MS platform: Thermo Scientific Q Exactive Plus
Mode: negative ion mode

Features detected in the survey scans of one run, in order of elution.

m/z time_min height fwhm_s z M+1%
146.9661 12.08 1.0e6 5 - -
522.3441 12.08 4.9e5 3 1 34
500.3243 12.08 2.0e5 2 1 35
551.3218 12.08 1.6e5 3 1 33
331.2493 12.08 1.6e5 3 - -
258.9161 12.08 1.4e5 16 - -
343.1042 12.08 1.2e5 2 - -
190.9287 12.09 1.2e6 47 - -
146.9388 12.09 6.8e5 46 - -
185.9498 12.09 1.7e5 22 - -
542.2914 12.09 1.2e5 2 - -
543.2987 12.09 1.1e5 4 1 30
259.1917 12.10 1.1e6 3 1 15
239.1656 12.10 3.2e5 3 1 16
509.2583 12.10 1.8e5 3 1 31
690.4225 12.10 1.3e5 3 - -
451.2704 12.12 5.9e5 3 1 25
581.2409 12.12 4.7e5 2 1 38
405.2648 12.12 3.8e5 3 1 26
383.0713 12.12 2.0e5 2 - -
300.2005 12.12 1.4e5 3 1 19
679.4066 12.12 1.2e5 2 1 35
549.3438 12.13 2.4e5 3 1 35
483.2542 12.13 3.9e5 2 1 24
497.3490 12.13 2.3e5 3 - -
449.1619 12.13 1.0e5 3 - -
492.3335 12.15 3.6e5 2 1 31
223.1343 12.15 2.4e5 3 - -
253.1449 12.15 1.4e5 3 - -
545.3158 12.15 1.3e5 3 1 31
146.9661 12.15 7.5e5 5 - -
538.3215 12.15 3.1e5 3 1 35
390.2865 12.17 2.0e5 2 - -
368.1905 12.17 1.8e5 2 1 24
553.3391 12.17 1.6e5 3 1 33
1037.5740 12.17 1.3e5 2 1 60
583.2928 12.17 1.2e5 2 1 30
465.3224 12.17 9.4e5 3 1 30
695.2199 12.17 1.1e5 3 - -
1113.5716 12.19 8.2e5 2 1 62
437.2911 12.19 7.0e5 5 - -
1067.5647 12.19 5.8e5 2 1 58
391.2863 12.19 1.7e5 3 - -
511.3279 12.19 1.5e5 9 - -
497.3488 12.20 8.5e5 3 - -
512.2687 12.20 4.8e5 3 - -
497.2946 12.20 3.2e5 13 1 44
313.0719 12.20 2.2e5 4 - -
553.3199 12.20 1.2e5 6 - -
379.0762 12.22 1.1e6 3 - -
451.2704 12.22 9.3e5 5 1 21
353.0831 12.22 9.0e5 3 - -
442.0721 12.22 8.2e5 3 - -
301.6276 12.22 7.6e5 15 2 31
405.2645 12.22 6.2e5 5 1 38
335.1866 12.22 6.0e5 3 1 20
464.0925 12.22 5.3e5 3 - -
593.1306 12.22 5.0e5 3 - -
736.4489 12.22 4.9e5 3 2 69
533.3094 12.22 3.5e5 3 - -
859.6800 12.22 2.8e5 4 1 68
363.2214 12.22 2.2e5 4 - -
543.2992 12.22 1.4e5 5 - -
187.1339 12.22 1.1e5 4 - -
97.4393 12.23 1.3e6 4 - -
90.7310 12.23 1.2e6 3 - -
851.5934 12.23 5.5e5 3 - -
113.3227 12.23 4.2e5 4 - -
525.2166 12.23 3.7e5 4 1 52
90.8425 12.23 3.4e5 3 - -
101.8213 12.23 2.9e5 4 - -
93.0632 12.23 2.7e5 4 - -
452.9664 12.23 2.4e5 4 - -
407.5461 12.23 2.1e5 3 - -
497.3122 12.23 2.0e5 4 1 41
853.5934 12.23 1.9e5 3 - -
93.1748 12.23 1.8e5 3 - -
743.4734 12.23 1.7e5 3 - -
505.2577 12.23 1.6e5 3 - -
114.9339 12.23 1.5e5 4 - -
325.1845 12.23 1.3e5 4 - -
873.6572 12.23 1.3e5 3 - -
438.0988 12.23 1.3e5 4 - -
861.5697 12.24 4.5e5 3 1 76
97.4402 12.24 2.6e5 4 - -
402.2318 12.24 2.1e5 4 - -
453.6044 12.24 2.0e5 5 - -
407.0166 12.24 1.5e5 5 - -
467.3001 12.24 1.5e5 11 - -
407.5512 12.24 1.4e5 5 - -
452.9766 12.24 1.4e5 5 - -
465.2865 12.24 1.1e5 12 - -
231.9318 12.25 1.0e6 10 - -
897.5377 12.25 8.1e5 2 - -
507.2051 12.25 5.7e5 6 1 34
915.5458 12.25 3.1e5 5 1 38
187.9419 12.25 2.1e5 10 - -
84.0077 12.25 1.9e5 9 - -
637.3590 12.25 1.7e5 2 - -
548.2090 12.25 1.6e5 6 - -
